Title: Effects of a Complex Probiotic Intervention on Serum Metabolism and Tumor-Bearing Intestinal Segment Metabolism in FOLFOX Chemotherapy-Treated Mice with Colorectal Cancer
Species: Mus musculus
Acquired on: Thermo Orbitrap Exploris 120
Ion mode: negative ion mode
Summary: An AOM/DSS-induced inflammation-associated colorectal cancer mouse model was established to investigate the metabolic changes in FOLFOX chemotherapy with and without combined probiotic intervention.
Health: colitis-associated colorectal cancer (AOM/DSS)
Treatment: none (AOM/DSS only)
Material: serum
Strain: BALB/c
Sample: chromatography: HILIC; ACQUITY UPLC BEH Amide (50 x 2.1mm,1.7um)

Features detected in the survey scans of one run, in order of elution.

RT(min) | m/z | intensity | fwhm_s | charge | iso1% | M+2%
3.85 | 338.093 | 2.2e4 | 9 | - | - | -
3.85 | 371.165 | 2.1e4 | 6 | - | - | -
3.86 | 174.088 | 4.8e5 | 8 | 1 | 7 | -
3.86 | 259.065 | 1.8e5 | 8 | 1 | 7 | -
3.86 | 131.082 | 1.5e5 | 8 | 1 | 6 | -
3.86 | 367.104 | 1.2e5 | 3 | - | - | -
3.86 | 256.090 | 8.4e4 | 9 | 1 | 9 | -
3.87 | 237.083 | 7.0e4 | 7 | - | - | -
3.87 | 674.813 | 4.0e4 | 3 | - | - | -
3.87 | 371.119 | 2.4e4 | 3 | - | - | -
3.89 | 152.059 | 5.7e5 | 4 | - | - | -
3.89 | 146.045 | 4.2e5 | 4 | 1 | 6 | -
3.89 | 237.036 | 9.2e4 | 3 | - | - | -
3.89 | 231.023 | 6.6e4 | 3 | - | - | -
3.89 | 256.043 | 4.3e4 | 5 | - | - | -
3.89 | 250.030 | 3.7e4 | 5 | - | - | -
3.89 | 365.057 | 3.1e4 | 3 | - | - | -
3.89 | 173.056 | 2.8e4 | 3 | - | - | -
3.89 | 338.047 | 2.8e4 | 4 | - | - | -
3.89 | 332.033 | 2.5e4 | 5 | - | - | -
3.89 | 168.027 | 2.1e4 | 5 | - | - | -
3.90 | 307.113 | 3.6e4 | 4 | - | - | -
3.94 | 89.024 | 3.3e5 | 6 | - | - | -
3.95 | 300.084 | 3.9e5 | 3 | - | - | -
3.95 | 226.048 | 3.2e5 | 3 | - | - | -
3.95 | 254.014 | 6.6e4 | 20 | - | - | -
3.95 | 330.031 | 4.2e4 | 21 | - | - | -
3.95 | 167.931 | 3.8e4 | 19 | - | - | -
3.95 | 247.989 | 2.4e4 | 19 | - | - | -
3.95 | 173.957 | 2.2e4 | 19 | - | - | -
3.97 | 590.966 | 2.4e4 | 12 | - | - | -
3.98 | 217.082 | 4.1e4 | 4 | - | - | -
3.98 | 442.991 | 2.3e4 | 18 | - | - | -
4.01 | 239.114 | 1.6e5 | 4 | 1 | 10 | -
4.01 | 324.092 | 4.5e4 | 4 | - | - | -
4.02 | 386.032 | 6.3e4 | 3 | - | - | -
4.02 | 387.025 | 4.7e4 | 19 | 1 | 24 | -
4.02 | 312.108 | 3.9e4 | 5 | - | - | -
4.02 | 162.939 | 3.5e4 | 19 | - | - | -
4.02 | 426.960 | 3.5e4 | 19 | - | - | -
4.02 | 508.963 | 3.0e4 | 19 | - | - | -
4.02 | 381.008 | 2.4e4 | 12 | - | - | -
4.04 | 469.029 | 2.3e4 | 19 | - | - | -
4.04 | 463.011 | 2.3e4 | 13 | - | - | -
4.05 | 146.959 | 2.9e4 | 16 | - | - | -
4.07 | 225.098 | 1.7e5 | 3 | - | - | -
4.07 | 344.957 | 3.7e4 | 19 | - | - | -
4.08 | 314.929 | 3.0e4 | 10 | - | - | -
4.11 | 270.938 | 1.1e6 | 3 | - | - | -
4.11 | 287.952 | 4.8e5 | 3 | - | - | -
4.11 | 194.905 | 4.4e5 | 3 | - | - | -
4.11 | 135.029 | 1.2e5 | 3 | - | - | -
4.11 | 203.066 | 3.1e4 | 5 | - | - | -
4.12 | 116.071 | 2.0e5 | 7 | - | - | -
4.12 | 102.055 | 5.8e4 | 7 | - | - | -
4.12 | 111.019 | 5.5e4 | 8 | - | - | -
4.12 | 125.899 | 4.7e4 | 7 | - | - | -
4.12 | 147.946 | 4.7e4 | 12 | - | - | -
4.12 | 122.024 | 4.6e4 | 7 | - | - | -
4.12 | 437.289 | 4.2e4 | 7 | - | - | -
4.12 | 87.008 | 4.2e4 | 9 | - | - | -
4.12 | 125.024 | 4.1e4 | 7 | - | - | -
4.12 | 485.067 | 2.8e4 | 4 | - | - | -
4.12 | 235.972 | 2.8e4 | 10 | - | - | -
4.12 | 126.055 | 2.8e4 | 5 | - | - | -
4.12 | 325.183 | 2.6e4 | 6 | - | - | -
4.12 | 117.055 | 2.4e4 | 3 | - | - | -
4.12 | 182.988 | 2.3e4 | 8 | - | - | -
4.12 | 149.944 | 2.1e4 | 8 | - | - | -
4.12 | 127.897 | 2.1e4 | 5 | - | - | -
4.13 | 195.926 | 1.7e6 | 3 | - | - | -
4.13 | 141.016 | 1.6e6 | 22 | - | - | -
4.13 | 89.024 | 1.6e6 | 6 | 1 | 4 | -
4.13 | 236.882 | 1.4e6 | 3 | - | - | -
4.13 | 336.857 | 1.2e6 | 4 | - | - | -
4.13 | 176.916 | 1.2e6 | 3 | - | - | -
4.13 | 254.893 | 9.1e5 | 3 | - | - | -
4.13 | 96.964 | 7.1e5 | 3 | - | - | -
4.13 | 97.959 | 6.8e5 | 3 | - | - | -
4.13 | 314.875 | 6.0e5 | 3 | - | - | -
4.13 | 96.963 | 5.9e5 | 3 | - | - | -
4.13 | 259.838 | 4.7e5 | 3 | - | - | -
4.13 | 280.235 | 4.5e5 | 18 | 1 | 11 | -
4.13 | 292.893 | 3.5e5 | 4 | - | - | -
4.13 | 352.831 | 3.5e5 | 3 | - | - | -
4.13 | 232.882 | 3.2e5 | 3 | - | - | -
4.13 | 118.941 | 2.9e5 | 3 | - | - | -
4.13 | 79.957 | 2.5e5 | 3 | - | - | -
4.13 | 73.029 | 2.1e5 | 5 | - | - | -
4.13 | 103.039 | 2.1e5 | 6 | - | - | -
4.13 | 218.904 | 2.1e5 | 3 | - | - | -
4.13 | 219.174 | 2.0e5 | 10 | 1 | 16 | -
4.13 | 434.825 | 1.9e5 | 3 | - | - | -
4.13 | 179.881 | 1.9e5 | 3 | - | - | -
4.13 | 198.917 | 1.8e5 | 3 | - | - | -
4.13 | 338.852 | 1.7e5 | 3 | - | - | -
4.13 | 327.231 | 1.6e5 | 21 | - | - | -
4.13 | 112.051 | 1.5e5 | 6 | - | - | -
4.13 | 198.926 | 1.4e5 | 3 | - | - | -
4.13 | 96.967 | 1.3e5 | 4 | - | - | -
4.13 | 178.912 | 1.2e5 | 3 | - | - | -
4.13 | 488.754 | 1.1e5 | 4 | - | - | -
4.13 | 94.980 | 1.1e5 | 7 | - | - | -
4.13 | 156.926 | 1.1e5 | 3 | - | - | -
4.13 | 143.034 | 1.0e5 | 9 | - | - | -
4.13 | 297.242 | 1.0e5 | 17 | - | - | -
4.13 | 123.901 | 9.9e4 | 8 | - | - | -
4.13 | 178.962 | 8.8e4 | 4 | - | - | -
4.13 | 275.020 | 8.3e4 | 3 | - | - | -
4.13 | 294.885 | 8.2e4 | 3 | - | - | -
4.13 | 241.216 | 8.1e4 | 12 | - | - | -
4.13 | 113.024 | 7.9e4 | 7 | - | - | -
4.13 | 131.034 | 7.4e4 | 9 | - | - | -
4.13 | 114.055 | 7.0e4 | 9 | - | - | -
4.13 | 90.009 | 6.1e4 | 5 | - | - | -
4.13 | 171.102 | 5.5e4 | 6 | - | - | -
4.13 | 119.034 | 5.5e4 | 6 | - | - | -
4.13 | 248.972 | 5.2e4 | 13 | - | - | -
4.13 | 134.915 | 4.6e4 | 3 | - | - | -
4.13 | 71.013 | 4.3e4 | 6 | - | - | -
4.13 | 142.050 | 4.3e4 | 11 | - | - | -
4.13 | 115.039 | 4.0e4 | 7 | - | - | -
4.13 | 110.024 | 3.9e4 | 6 | - | - | -
4.13 | 234.878 | 3.8e4 | 4 | - | - | -
4.13 | 418.324 | 3.5e4 | 7 | - | - | -
4.13 | 157.123 | 3.5e4 | 5 | - | - | -
4.13 | 534.783 | 3.1e4 | 3 | - | - | -
4.13 | 220.081 | 3.1e4 | 7 | - | - | -
4.13 | 311.294 | 2.4e4 | 11 | - | - | -
4.13 | 130.050 | 2.2e4 | 9 | - | - | -
4.14 | 456.806 | 9.6e5 | 4 | - | - | -
4.14 | 472.780 | 5.1e5 | 4 | - | - | -
4.14 | 576.755 | 4.4e5 | 4 | - | - | -
4.14 | 592.729 | 3.6e5 | 4 | - | - | -
4.14 | 314.859 | 2.2e5 | 5 | 1 | 12 | 20
4.14 | 176.932 | 2.1e5 | 5 | - | - | -
4.14 | 696.703 | 1.9e5 | 4 | - | - | -
4.14 | 712.677 | 1.9e5 | 4 | - | - | -
4.14 | 175.936 | 1.7e5 | 4 | - | - | -
4.14 | 458.801 | 1.7e5 | 4 | - | - | -
4.14 | 130.087 | 1.4e5 | 10 | - | - | -
4.14 | 474.776 | 1.2e5 | 4 | - | - | -
4.14 | 88.040 | 1.2e5 | 6 | - | - | -
4.14 | 578.751 | 1.0e5 | 5 | - | - | -
4.14 | 594.725 | 9.8e4 | 4 | - | - | -
4.14 | 112.985 | 7.6e4 | 6 | - | - | -
4.14 | 608.703 | 6.9e4 | 4 | - | - | -
4.14 | 714.674 | 5.5e4 | 4 | - | - | -
4.14 | 151.060 | 5.5e4 | 10 | - | - | -
4.14 | 75.008 | 5.2e4 | 5 | - | - | -
4.14 | 683.098 | 4.5e4 | 5 | - | - | -
4.14 | 309.278 | 3.9e4 | 16 | - | - | -
4.14 | 256.960 | 3.7e4 | 6 | - | - | -
4.14 | 112.040 | 3.6e4 | 6 | - | - | -
4.14 | 129.055 | 3.4e4 | 8 | - | - | -
4.14 | 239.058 | 2.4e4 | 10 | - | - | -
4.14 | 146.024 | 2.3e4 | 9 | - | - | -
4.16 | 274.103 | 4.0e5 | 4 | 1 | 10 | -
4.16 | 158.993 | 2.6e5 | 7 | - | - | -
4.16 | 196.884 | 2.5e5 | 5 | - | - | -
4.16 | 358.838 | 1.4e5 | 5 | - | - | -
4.16 | 272.918 | 1.2e5 | 3 | - | - | -
4.16 | 298.915 | 9.9e4 | 3 | - | - | -
4.16 | 614.710 | 8.5e4 | 5 | - | - | -
4.16 | 494.762 | 8.3e4 | 5 | - | - | -
4.16 | 374.813 | 8.1e4 | 5 | - | - | -
4.16 | 372.070 | 7.7e4 | 4 | - | - | -
4.16 | 286.970 | 5.4e4 | 5 | - | - | -
4.16 | 251.866 | 5.1e4 | 4 | - | - | -
4.16 | 356.887 | 4.8e4 | 4 | - | - | -
4.16 | 218.943 | 4.7e4 | 5 | - | - | -
4.16 | 434.864 | 3.5e4 | 4 | - | - | -
4.16 | 133.105 | 2.4e4 | 10 | - | - | -
4.17 | 348.915 | 7.5e5 | 4 | 1 | 17 | 10
4.17 | 269.941 | 7.1e5 | 3 | - | - | -
4.17 | 253.913 | 5.2e5 | 2 | - | - | -
4.17 | 254.910 | 4.9e5 | 2 | - | - | -
4.17 | 270.924 | 4.1e5 | 3 | - | - | -
4.17 | 271.937 | 3.2e5 | 3 | 1 | 15 | -
4.17 | 312.854 | 3.2e5 | 2 | - | - | -
4.17 | 312.984 | 3.1e5 | 4 | - | - | -
4.17 | 310.853 | 2.1e5 | 2 | - | - | -
4.17 | 309.854 | 2.1e5 | 5 | - | - | -
4.17 | 347.918 | 2.1e5 | 2 | - | - | -
4.17 | 306.855 | 2.1e5 | 2 | - | - | -
4.17 | 177.003 | 1.8e5 | 4 | - | - | -
4.17 | 272.934 | 1.8e5 | 3 | - | - | -
4.17 | 260.872 | 1.7e5 | 7 | - | - | -
4.17 | 220.938 | 1.7e5 | 5 | - | - | -
4.17 | 408.867 | 1.7e5 | 2 | - | - | -
4.17 | 135.029 | 1.4e5 | 3 | - | - | -
4.17 | 240.869 | 1.4e5 | 2 | - | - | -
4.17 | 392.922 | 1.4e5 | 3 | - | - | -
4.17 | 311.855 | 1.2e5 | 3 | - | - | -
4.17 | 276.846 | 1.1e5 | 4 | - | - | -
4.17 | 308.854 | 1.1e5 | 3 | - | - | -
4.17 | 238.869 | 1.0e5 | 2 | - | - | -
4.17 | 314.945 | 9.8e4 | 2 | - | - | -
4.17 | 237.870 | 9.5e4 | 3 | - | - | -
4.17 | 238.890 | 8.9e4 | 5 | - | - | -
